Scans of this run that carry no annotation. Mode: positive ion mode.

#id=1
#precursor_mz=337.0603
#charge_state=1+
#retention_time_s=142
(132.048,7) (138.092,7) (146.076,4) (160.173,4)
(175.074,24) (178.069,4) (203.098,100) (204.037,69)
(213.088,3) (217.101,67) (221.093,10) (233.119,18)
(235.114,4) (247.130,92) (275.148,6) (279.133,58)
(291.134,11) (293.174,12)

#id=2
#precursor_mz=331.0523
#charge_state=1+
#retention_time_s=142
(198.068,8) (207.253,3) (225.142,13) (251.109,2)
(253.199,4) (255.133,5) (258.058,3) (269.163,39)
(271.019,6) (273.158,9) (285.282,2) (287.124,100)
(288.084,2) (293.194,2) (295.127,3) (312.886,3)

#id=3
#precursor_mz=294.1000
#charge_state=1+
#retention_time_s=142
(132.111,18) (133.116,10) (160.082,100) (161.096,81)
(247.146,6) (248.120,11)

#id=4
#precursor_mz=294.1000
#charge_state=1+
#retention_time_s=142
(132.114,17) (133.143,8) (160.129,100) (161.100,64)
(247.226,7) (248.205,11)

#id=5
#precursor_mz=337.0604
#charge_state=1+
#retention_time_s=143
(132.058,8) (138.109,8) (146.035,4) (160.102,3)
(175.080,21) (178.062,5) (203.090,100) (204.038,69)
(213.087,2) (217.116,62) (221.105,11) (233.103,19)
(235.147,3) (247.110,82) (275.126,6) (279.127,61)
(291.104,11) (293.147,12)

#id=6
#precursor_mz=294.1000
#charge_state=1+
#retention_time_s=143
(132.111,19) (133.116,9) (160.114,100) (161.077,59)
(247.177,6) (248.198,9)

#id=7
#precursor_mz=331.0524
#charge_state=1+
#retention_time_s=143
(198.176,3) (206.960,2) (225.095,14) (253.153,6)
(269.107,30) (271.148,6) (273.180,9) (285.227,5)
(287.126,100) (295.063,2)

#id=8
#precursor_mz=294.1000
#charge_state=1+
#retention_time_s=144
(132.118,17) (133.113,9) (160.110,100) (161.084,67)
(247.154,7) (248.153,9)

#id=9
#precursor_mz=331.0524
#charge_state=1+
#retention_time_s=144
(225.121,10) (255.302,2) (269.104,30) (271.050,5)
(273.163,10) (285.190,2) (287.142,100) (287.990,3)
(295.147,2) (313.319,6)

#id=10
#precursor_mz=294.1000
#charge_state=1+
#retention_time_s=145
(132.088,19) (133.067,9) (160.077,100) (161.054,75)
(247.143,6) (248.145,11)

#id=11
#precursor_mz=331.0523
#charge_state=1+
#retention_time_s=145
(198.122,3) (225.110,13) (243.269,3) (251.163,4)
(253.244,3) (255.108,3) (269.103,27) (271.168,2)
(273.202,6) (287.109,100) (313.295,5)

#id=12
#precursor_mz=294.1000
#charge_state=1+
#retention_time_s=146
(132.083,19) (133.092,11) (160.112,100) (161.063,82)
(247.101,5) (248.139,10)

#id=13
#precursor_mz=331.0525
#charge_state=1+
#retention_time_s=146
(198.061,2) (225.179,10) (255.234,2) (269.189,21)
(271.176,2) (273.147,7) (287.093,100) (287.819,3)
(313.300,4)

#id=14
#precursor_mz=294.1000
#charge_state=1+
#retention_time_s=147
(132.104,19) (133.111,8) (160.056,100) (161.063,60)
(247.156,7) (248.163,8)

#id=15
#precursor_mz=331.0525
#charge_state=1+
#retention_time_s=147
(207.103,2) (225.081,14) (227.207,2) (241.157,3)
(251.070,6) (253.006,3) (269.106,29) (271.113,3)
(273.174,7) (285.231,4) (287.130,100) (287.803,4)

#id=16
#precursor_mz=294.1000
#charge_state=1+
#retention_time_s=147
(132.103,19) (133.066,10) (160.070,100) (161.045,78)
(247.121,5) (248.142,12)

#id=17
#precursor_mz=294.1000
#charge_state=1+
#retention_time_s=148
(132.100,18) (133.094,8) (160.070,100) (161.085,53)
(247.156,7) (248.151,9)

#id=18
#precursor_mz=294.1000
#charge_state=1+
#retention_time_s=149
(132.095,18) (133.076,11) (160.073,100) (161.055,76)
(247.167,5) (248.130,12)

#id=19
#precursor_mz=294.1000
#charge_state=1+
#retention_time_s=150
(132.108,21) (133.080,10) (160.067,100) (161.051,80)
(247.165,6) (248.162,13)

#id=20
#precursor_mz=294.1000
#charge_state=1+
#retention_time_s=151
(132.075,18) (133.064,9) (160.055,100) (161.040,74)
(247.134,6) (248.116,9)

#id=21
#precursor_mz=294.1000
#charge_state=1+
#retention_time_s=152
(132.112,17) (133.091,9) (160.073,100) (161.063,69)
(247.150,5) (248.147,10)

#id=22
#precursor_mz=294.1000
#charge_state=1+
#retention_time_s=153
(132.096,16) (133.085,7) (160.046,100) (161.030,54)
(247.130,7) (248.138,8)

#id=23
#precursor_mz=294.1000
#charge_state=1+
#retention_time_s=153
(132.059,17) (133.072,8) (160.086,100) (161.035,55)
(247.101,6) (248.106,9)

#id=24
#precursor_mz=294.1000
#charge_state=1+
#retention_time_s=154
(132.069,19) (133.062,7) (160.043,100) (161.045,69)
(247.150,8) (248.079,10)

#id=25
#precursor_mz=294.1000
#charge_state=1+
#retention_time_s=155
(132.093,19) (133.094,10) (160.056,100) (161.058,71)
(247.114,6) (248.148,12)

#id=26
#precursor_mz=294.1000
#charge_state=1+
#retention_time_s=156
(132.067,17) (133.090,7) (160.059,100) (161.044,57)
(247.116,6) (248.140,9)

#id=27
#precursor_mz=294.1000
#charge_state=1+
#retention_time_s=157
(132.071,18) (133.081,9) (160.048,100) (161.056,75)
(247.120,6) (248.118,10)

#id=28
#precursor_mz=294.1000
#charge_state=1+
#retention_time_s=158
(132.071,18) (133.059,6) (160.066,100) (161.023,44)
(247.106,7) (248.127,7)

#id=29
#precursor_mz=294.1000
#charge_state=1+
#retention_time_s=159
(132.097,17) (133.105,8) (160.103,100) (161.064,69)
(247.155,7) (248.151,9)

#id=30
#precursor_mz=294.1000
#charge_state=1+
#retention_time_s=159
(132.098,17) (133.104,9) (160.102,100) (161.056,62)
(247.109,6) (248.123,9)

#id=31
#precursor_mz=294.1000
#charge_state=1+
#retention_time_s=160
(132.088,18) (133.065,10) (160.039,100) (161.047,71)
(247.124,6) (248.120,11)

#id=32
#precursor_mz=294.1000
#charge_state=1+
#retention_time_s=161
(132.095,19) (133.104,10) (160.095,100) (161.060,80)
(247.161,6) (248.139,13)

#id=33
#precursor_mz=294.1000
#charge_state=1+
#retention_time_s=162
(132.107,19) (133.090,10) (160.084,100) (161.057,71)
(247.156,5) (248.156,11)

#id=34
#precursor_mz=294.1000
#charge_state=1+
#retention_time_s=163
(132.090,17) (133.082,9) (160.044,100) (161.048,70)
(247.138,6) (248.189,10)

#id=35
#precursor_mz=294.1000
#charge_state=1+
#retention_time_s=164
(132.105,18) (133.098,6) (160.086,100) (161.056,51)
(247.154,8) (248.137,8)

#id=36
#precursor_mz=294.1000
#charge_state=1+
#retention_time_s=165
(132.083,18) (133.100,9) (160.047,100) (161.047,68)
(247.165,6) (248.142,10)

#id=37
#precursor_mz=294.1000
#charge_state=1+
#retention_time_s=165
(132.090,18) (133.082,10) (160.089,100) (161.048,77)
(247.128,6) (248.173,12)

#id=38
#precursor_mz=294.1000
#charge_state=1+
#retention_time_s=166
(132.057,17) (133.069,11) (160.023,100) (161.022,80)
(247.136,6) (248.121,12)

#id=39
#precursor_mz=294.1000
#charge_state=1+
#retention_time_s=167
(132.094,15) (133.111,7) (160.101,100) (161.091,53)
(247.132,7) (248.168,9)

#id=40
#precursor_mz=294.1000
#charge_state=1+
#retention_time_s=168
(132.103,17) (133.113,7) (160.085,100) (161.090,57)
(247.190,7) (248.165,9)

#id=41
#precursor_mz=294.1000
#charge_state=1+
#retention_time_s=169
(132.076,16) (133.078,9) (160.077,100) (161.022,67)
(247.100,6) (248.085,10)

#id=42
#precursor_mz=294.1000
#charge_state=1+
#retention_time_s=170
(132.074,19) (133.058,9) (160.042,100) (161.053,62)
(247.109,6) (248.109,10)

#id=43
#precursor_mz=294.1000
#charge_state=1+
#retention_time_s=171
(132.092,18) (133.131,9) (160.057,100) (161.063,72)
(247.097,5) (248.150,11)

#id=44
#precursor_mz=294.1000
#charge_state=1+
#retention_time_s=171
(132.119,16) (133.103,6) (160.084,100) (161.086,49)
(247.152,7) (248.153,7)

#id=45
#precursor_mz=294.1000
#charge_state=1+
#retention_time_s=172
(132.103,20) (133.123,11) (160.100,100) (161.074,86)
(247.125,5) (248.163,12)

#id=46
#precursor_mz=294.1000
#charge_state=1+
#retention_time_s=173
(132.072,19) (133.081,9) (160.053,100) (161.043,62)
(247.137,7) (248.125,10)

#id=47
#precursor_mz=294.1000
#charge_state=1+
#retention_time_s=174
(132.104,20) (133.095,9) (160.077,100) (161.068,68)
(247.144,7) (248.130,11)

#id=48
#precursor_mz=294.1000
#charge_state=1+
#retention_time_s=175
(132.081,18) (133.082,9) (160.066,100) (161.075,65)
(247.155,8) (248.142,10)

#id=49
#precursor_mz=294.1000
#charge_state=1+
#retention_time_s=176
(132.080,17) (133.087,9) (160.095,100) (161.068,67)
(247.157,6) (248.126,9)

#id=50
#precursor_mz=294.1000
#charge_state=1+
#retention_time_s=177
(132.107,17) (133.081,7) (160.054,100) (161.050,57)
(247.160,8) (248.138,8)

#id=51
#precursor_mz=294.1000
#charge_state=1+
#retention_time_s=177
(132.071,16) (133.095,6) (160.081,100) (161.067,47)
(247.142,6) (248.129,7)

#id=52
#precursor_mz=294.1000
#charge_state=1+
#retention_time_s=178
(132.055,17) (133.074,8) (160.047,100) (161.048,51)
(247.130,8) (248.119,8)

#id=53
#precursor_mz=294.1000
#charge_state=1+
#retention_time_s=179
(132.103,17) (133.085,8) (160.073,100) (161.065,54)
(247.154,7) (248.128,8)

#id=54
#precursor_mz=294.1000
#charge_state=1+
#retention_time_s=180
(132.064,18) (133.078,10) (160.048,100) (161.032,73)
(247.122,7) (248.132,12)

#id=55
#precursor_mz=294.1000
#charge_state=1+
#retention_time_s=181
(132.063,19) (133.061,9) (160.060,100) (161.039,64)
(247.150,6) (248.138,9)

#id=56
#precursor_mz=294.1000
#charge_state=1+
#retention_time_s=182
(132.146,19) (133.141,9) (160.103,100) (161.077,60)
(247.144,6) (248.121,9)

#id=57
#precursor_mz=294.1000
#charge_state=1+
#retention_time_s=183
(132.131,19) (133.130,10) (160.076,100) (161.088,84)
(247.179,6) (248.151,11)

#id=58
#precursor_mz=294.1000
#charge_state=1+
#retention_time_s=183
(132.090,17) (133.104,8) (160.075,100) (161.072,60)
(247.131,7) (248.154,10)

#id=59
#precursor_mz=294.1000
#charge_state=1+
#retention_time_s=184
(132.088,17) (133.092,6) (160.035,100) (161.039,48)
(247.103,8) (248.115,6)

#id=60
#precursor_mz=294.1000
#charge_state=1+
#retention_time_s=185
(132.126,19) (133.094,8) (160.091,100) (161.088,65)
(247.145,7) (248.176,8)

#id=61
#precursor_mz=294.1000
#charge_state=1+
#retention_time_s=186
(132.092,20) (133.068,10) (160.066,100) (161.040,78)
(247.110,5) (248.125,11)

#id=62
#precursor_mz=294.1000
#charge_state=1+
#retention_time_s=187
(132.127,18) (133.119,8) (160.124,100) (161.105,59)
(247.183,6) (248.184,10)

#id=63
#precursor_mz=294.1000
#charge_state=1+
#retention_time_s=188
(132.136,20) (133.114,11) (160.113,100) (161.088,75)
(247.204,6) (248.185,11)

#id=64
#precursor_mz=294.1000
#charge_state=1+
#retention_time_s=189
(132.084,18) (133.089,9) (160.045,100) (161.058,72)
(247.159,6) (248.129,10)

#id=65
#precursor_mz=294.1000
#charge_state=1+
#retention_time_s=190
(132.072,19) (133.085,11) (160.075,100) (161.035,85)
(247.154,6) (248.117,10)

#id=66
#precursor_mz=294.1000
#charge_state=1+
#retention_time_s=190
(132.102,19) (133.100,11) (160.058,100) (161.061,84)
(247.144,7) (248.155,12)

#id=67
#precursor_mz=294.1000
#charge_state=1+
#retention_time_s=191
(132.090,17) (133.106,10) (160.072,100) (161.038,70)
(247.143,6) (248.135,12)

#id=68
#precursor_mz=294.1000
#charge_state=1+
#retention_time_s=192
(132.108,17) (133.080,8) (160.068,100) (161.057,66)
(247.112,6) (248.149,11)

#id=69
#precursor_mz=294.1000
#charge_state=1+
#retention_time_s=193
(132.077,19) (133.078,8) (160.091,100) (161.081,66)
(247.169,6) (248.173,10)

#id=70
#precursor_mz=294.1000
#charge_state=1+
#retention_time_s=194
(132.107,18) (133.100,9) (160.105,100) (161.081,66)
(247.158,7) (248.170,9)

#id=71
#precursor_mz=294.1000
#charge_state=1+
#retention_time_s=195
(132.083,17) (133.069,8) (160.063,100) (161.028,59)
(247.116,7) (248.077,7)

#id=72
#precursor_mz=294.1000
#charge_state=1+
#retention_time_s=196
(132.106,16) (133.109,8) (160.070,100) (161.077,71)
(247.171,6) (248.129,11)

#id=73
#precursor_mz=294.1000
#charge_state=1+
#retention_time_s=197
(132.094,17) (133.107,10) (160.047,100) (161.075,77)
(247.125,6) (248.150,11)

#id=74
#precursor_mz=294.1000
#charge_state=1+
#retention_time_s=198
(132.055,18) (133.091,9) (160.069,100) (161.048,65)
(247.138,7) (248.128,8)

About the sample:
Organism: Homo sapiens
Acquired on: LTQ Orbitrap Velos (Thermo Scientific)
Preparation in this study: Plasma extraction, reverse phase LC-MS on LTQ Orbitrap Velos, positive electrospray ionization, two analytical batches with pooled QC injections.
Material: maternal plasma
Title: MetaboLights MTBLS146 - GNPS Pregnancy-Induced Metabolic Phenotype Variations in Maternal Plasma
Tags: Homo sapiens
MassIVE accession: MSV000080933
